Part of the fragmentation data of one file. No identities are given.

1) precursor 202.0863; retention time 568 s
{"peakList": [[145.0647, 100], [117.0699, 9], [155.0603, 5]]}
